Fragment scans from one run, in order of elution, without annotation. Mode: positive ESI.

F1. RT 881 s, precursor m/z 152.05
|Peak m/z|INTENSITY|
|---|---|
|152.048|100|
|119.066|1|
|104.074|1|
|99.067|1|
|65.884|1|
|59.074|22|
|58.066|10|
|54.014|1|
|51.930|1|

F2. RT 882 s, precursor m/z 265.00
|Peak m/z|INTENSITY|
|---|---|
|256.004|33|
|241.988|100|
|223.977|47|

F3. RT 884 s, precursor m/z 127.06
|Peak m/z|INTENSITY|
|---|---|
|127.062|100|
|81.071|3|
|57.046|51|

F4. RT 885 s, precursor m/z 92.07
|Peak m/z|INTENSITY|
|---|---|
|92.071|96|
|74.061|100|
|65.040|12|
|60.946|5|
|56.051|62|

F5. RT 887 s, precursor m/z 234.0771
|Peak m/z|INTENSITY|
|---|---|
|234.078|87|
|216.087|3|
|193.188|2|
|163.003|3|
|144.994|100|
|112.074|24|
|102.056|2|
|85.048|2|

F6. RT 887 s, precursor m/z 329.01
|Peak m/z|INTENSITY|
|---|---|
|252.998|12|
|251.000|5|
|176.989|20|
|174.993|31|
|125.081|3|
|98.985|100|

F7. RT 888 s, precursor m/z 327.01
|Peak m/z|INTENSITY|
|---|---|
|281.789|4|
|251.000|14|
|178.194|3|
|175.837|3|
|174.993|67|
|98.985|100|
|80.051|3|

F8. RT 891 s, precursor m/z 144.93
|Peak m/z|INTENSITY|
|---|---|
|144.928|100|
|121.967|25|
|100.076|7|
|98.061|6|
|70.044|5|

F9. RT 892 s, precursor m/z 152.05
|Peak m/z|INTENSITY|
|---|---|
|152.048|100|
|134.061|2|
|59.074|18|
|58.066|15|
|51.056|1|

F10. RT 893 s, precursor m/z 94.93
|Peak m/z|INTENSITY|
|---|---|
|94.930|100|
|68.051|13|
|68.041|3|

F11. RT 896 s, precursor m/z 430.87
|Peak m/z|INTENSITY|
|---|---|
|332.895|15|
|235.921|2|
|234.918|90|
|178.874|2|
|176.876|2|
|136.941|100|

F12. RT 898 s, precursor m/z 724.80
|Peak m/z|INTENSITY|
|---|---|
|626.822|4|
|528.851|26|
|528.774|1|
|430.874|10|
|333.899|1|
|332.895|60|
|234.918|100|
|176.877|1|
|136.941|73|

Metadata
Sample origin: Cellulomonas_sp
Instrument: Q Exactive
Preparation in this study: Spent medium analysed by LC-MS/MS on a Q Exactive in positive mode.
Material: spent medium
Treatment: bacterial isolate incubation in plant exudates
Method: Q Exactive, positive mode, LC-MS/MS
Strain: URHD0024
Title: Avena isolates exudates uptake
Repository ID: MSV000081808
